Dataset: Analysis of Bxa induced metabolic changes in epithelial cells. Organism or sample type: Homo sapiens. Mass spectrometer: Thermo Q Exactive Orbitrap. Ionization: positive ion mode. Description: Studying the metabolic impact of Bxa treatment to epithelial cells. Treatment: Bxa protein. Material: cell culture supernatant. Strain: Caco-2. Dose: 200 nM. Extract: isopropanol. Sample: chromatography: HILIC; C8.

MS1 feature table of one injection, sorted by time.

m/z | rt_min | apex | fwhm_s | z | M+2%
125.986 | 14.44 | 1.8e5 | 4 | - | -
113.964 | 14.44 | 5.7e4 | 16 | - | -
214.084 | 14.45 | 1.9e4 | 14 | - | -
144.982 | 14.45 | 7.8e4 | 11 | 1 | -
74.096 | 14.50 | 9.9e4 | 16 | - | -
132.102 | 14.51 | 8.7e4 | 4 | - | -
144.982 | 14.51 | 7.6e4 | 5 | - | -
173.453 | 14.53 | 2.6e4 | 4 | - | -
203.085 | 14.54 | 1.5e5 | 1 | 1 | -
189.070 | 14.54 | 7.6e4 | 1 | 1 | -
204.093 | 14.54 | 4.9e4 | 1 | - | -
215.073 | 14.54 | 4.1e4 | 1 | - | -
214.066 | 14.54 | 2.0e4 | 2 | - | -
201.070 | 14.54 | 1.7e4 | 2 | - | -
214.084 | 14.55 | 1.9e4 | 10 | - | -
84.960 | 14.56 | 5.5e4 | 79 | - | -
187.999 | 14.56 | 2.9e4 | 257 | - | -
159.969 | 14.59 | 5.1e4 | 159 | - | -
159.969 | 14.64 | 4.7e4 | 2 | - | -
214.084 | 14.67 | 1.8e4 | 11 | - | -
214.096 | 14.69 | 1.8e4 | 12 | - | -
163.133 | 14.69 | 1.8e5 | 12 | - | -
171.149 | 14.69 | 6.0e4 | 63 | - | -
132.102 | 14.70 | 9.7e4 | 14 | - | -
344.228 | 14.71 | 2.3e4 | 273 | - | -
159.969 | 14.78 | 5.4e4 | 11 | - | -
144.982 | 14.78 | 7.9e4 | 18 | - | -
125.986 | 14.80 | 1.7e5 | 15 | - | -
214.095 | 14.81 | 2.0e4 | 11 | - | -
158.027 | 14.82 | 1.8e5 | 11 | - | -
214.084 | 14.83 | 1.8e4 | 8 | - | -
132.102 | 14.84 | 8.8e4 | 4 | - | -
214.084 | 14.87 | 2.0e4 | 13 | - | -
214.096 | 14.88 | 2.0e4 | 13 | - | -
144.982 | 14.92 | 7.5e4 | 9 | 1 | -
158.027 | 14.94 | 1.8e5 | 5 | - | -
125.986 | 14.97 | 1.7e5 | 6 | - | -
74.096 | 14.97 | 9.8e4 | 44 | - | -
132.102 | 14.99 | 8.4e4 | 4 | - | -
113.964 | 14.99 | 6.4e4 | 35 | - | -
132.102 | 15.01 | 8.0e4 | 3 | - | -
132.102 | 15.05 | 8.6e4 | 3 | - | -
214.084 | 15.05 | 2.1e4 | 4 | - | -
144.982 | 15.06 | 8.1e4 | 25 | - | -
118.065 | 15.10 | 5.6e4 | 57 | - | -
214.084 | 15.10 | 1.8e4 | 8 | - | -
163.133 | 15.10 | 1.9e5 | 39 | - | -
132.102 | 15.10 | 7.6e4 | 1 | - | -
366.865 | 15.10 | 2.2e4 | 228 | - | -
214.096 | 15.12 | 1.7e4 | 6 | - | -
139.963 | 15.14 | 1.8e4 | 159 | - | -
132.102 | 15.16 | 8.9e4 | 3 | - | -
214.084 | 15.19 | 1.8e4 | 12 | - | -
158.027 | 15.19 | 1.9e5 | 28 | - | -
125.986 | 15.26 | 1.7e5 | 3 | - | -
146.980 | 15.27 | 3.9e4 | 318 | - | -
214.084 | 15.27 | 1.9e4 | 7 | - | -
125.986 | 15.33 | 1.8e5 | 13 | - | -
132.102 | 15.39 | 9.5e4 | 3 | - | -
214.084 | 15.39 | 1.8e4 | 9 | - | -
100.076 | 15.40 | 3.9e4 | 362 | - | -
132.102 | 15.43 | 7.7e4 | 2 | - | -
130.159 | 15.43 | 2.0e4 | 156 | - | -
214.084 | 15.46 | 1.8e4 | 5 | - | -
144.982 | 15.50 | 8.3e4 | 8 | - | -
132.102 | 15.51 | 8.6e4 | 1 | - | -
132.102 | 15.55 | 8.7e4 | 6 | - | -
158.027 | 15.57 | 1.8e5 | 12 | - | -
74.096 | 15.57 | 8.9e4 | 15 | - | -
214.084 | 15.59 | 1.9e4 | 10 | - | -
144.982 | 15.59 | 7.8e4 | 4 | 1 | -
298.878 | 15.59 | 3.0e4 | 230 | - | -
113.964 | 15.61 | 5.3e4 | 4 | - | -
214.096 | 15.62 | 2.0e4 | 48 | - | -
388.254 | 15.63 | 2.1e4 | 317 | 1 | -
125.986 | 15.64 | 1.8e5 | 12 | - | -
113.964 | 15.66 | 5.8e4 | 6 | - | -
132.102 | 15.66 | 9.1e4 | 6 | - | -
214.084 | 15.69 | 2.2e4 | 14 | - | -
214.084 | 15.70 | 1.9e4 | 8 | - | -
125.986 | 15.71 | 1.7e5 | 7 | - | -
304.894 | 15.72 | 2.8e4 | 219 | - | -
121.966 | 15.72 | 1.7e4 | 273 | - | -
159.969 | 15.72 | 5.5e4 | 64 | - | -
89.060 | 15.73 | 2.1e4 | 300 | - | -
113.964 | 15.75 | 6.2e4 | 5 | - | -
171.149 | 15.76 | 5.6e4 | 15 | - | -
432.281 | 15.78 | 2.0e4 | 311 | - | -
74.096 | 15.80 | 9.9e4 | 6 | - | -
182.985 | 15.81 | 9.2e4 | 36 | - | -
171.149 | 15.82 | 5.6e4 | 6 | - | -
84.960 | 15.84 | 4.5e4 | 6 | - | -
144.982 | 15.88 | 8.0e4 | 17 | 1 | -
74.096 | 15.88 | 8.4e4 | 2 | - | -
132.102 | 15.89 | 8.3e4 | 6 | - | -
113.964 | 15.89 | 6.3e4 | 6 | - | -
